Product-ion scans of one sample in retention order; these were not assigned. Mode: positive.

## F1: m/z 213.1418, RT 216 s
# mz|relative abundance
88.0756|2
129.0479|26
131.0273|7
145.0429|37
147.0220|2
179.0996|7
195.1313|23
197.1105|12
213.1419|100

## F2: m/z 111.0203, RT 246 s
# mz|relative abundance
56.9653|4
69.9345|4
70.0655|7
70.9421|86
70.9583|12
77.9990|14
87.0041|60
88.0043|100
88.9525|34
89.0021|16
97.0094|25
98.0073|4

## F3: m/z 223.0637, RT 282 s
# mz|relative abundance
84.9597|69
155.9756|18
176.9807|57
199.9965|87
223.0639|100

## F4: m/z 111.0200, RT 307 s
# mz|relative abundance
70.9422|29
77.9990|13
78.9991|5
87.0042|58
88.0043|100
88.9524|9
89.0021|28
96.0093|4
97.0096|36
98.0072|10

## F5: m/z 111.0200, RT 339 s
# mz|relative abundance
70.9422|15
77.9990|9
87.0042|39
88.0044|100
88.9525|5
89.0021|26
97.0096|32
98.0073|8

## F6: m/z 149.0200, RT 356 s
# mz|relative abundance
65.0391|5
67.9353|11
89.9402|3
92.1172|2
107.9504|2
110.0834|3
116.9722|4
121.0286|26
125.1016|2
130.9664|10
140.9511|3
146.9747|3
149.0235|100

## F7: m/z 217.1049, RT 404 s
# mz|relative abundance
135.9267|11
153.9369|28
159.1163|6
207.8761|7
217.1043|100

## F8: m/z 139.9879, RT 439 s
# mz|relative abundance
57.9353|17
98.9613|11
116.9719|100
139.9879|5

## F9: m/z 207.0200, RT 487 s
# mz|relative abundance
115.9641|100
116.9722|5
133.9747|22
156.9905|4
165.9910|6
184.0016|10

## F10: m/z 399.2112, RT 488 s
# mz|relative abundance
57.0704|69
115.9642|10
117.9596|7
169.8862|6
199.0732|7
242.9207|7
399.2119|100

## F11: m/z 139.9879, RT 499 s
# mz|relative abundance
57.9353|17
74.0966|4
98.9613|10
116.9719|100
139.9878|5

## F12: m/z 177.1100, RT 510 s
# mz|relative abundance
94.8997|24
116.9714|6
118.9672|8
119.0489|8
135.0922|8
135.9264|77
136.0869|12
153.9372|91
160.0876|8
171.9467|7
177.1137|100

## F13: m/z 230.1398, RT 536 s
# mz|relative abundance
58.0655|9
63.0716|5
125.1415|6
148.0873|16
230.1419|100

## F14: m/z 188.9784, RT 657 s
# mz|relative abundance
79.0289|48
148.0865|100
167.1266|49
172.0869|97
173.0826|44
182.1035|44

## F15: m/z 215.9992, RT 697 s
# mz|relative abundance
80.0392|4
87.9770|100
115.9640|5
169.8002|4
172.8777|5
173.9887|51

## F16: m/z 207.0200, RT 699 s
# mz|relative abundance
115.9641|100
116.9720|5
133.9747|18
165.9907|7
184.0018|11

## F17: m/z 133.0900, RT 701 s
# mz|relative abundance
59.9307|4
64.9277|55
89.0021|100
89.0597|66
90.0008|5
98.0073|35
105.9537|4
110.0601|4
117.9593|15
118.9675|14
123.9643|37

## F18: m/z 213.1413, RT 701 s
# mz|relative abundance
129.0479|19
145.0432|28
195.1313|22
197.1103|9
213.1416|100

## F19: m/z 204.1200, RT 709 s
# mz|relative abundance
72.9374|6
112.9668|18
113.9637|100
122.0713|7
130.9774|4
131.9743|30
154.9903|9
162.1027|4
163.0976|5
187.0987|4

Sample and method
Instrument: Q Exactive
Run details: run type: blank
Project: ABX 3D Mouse Plates 22-28
MassIVE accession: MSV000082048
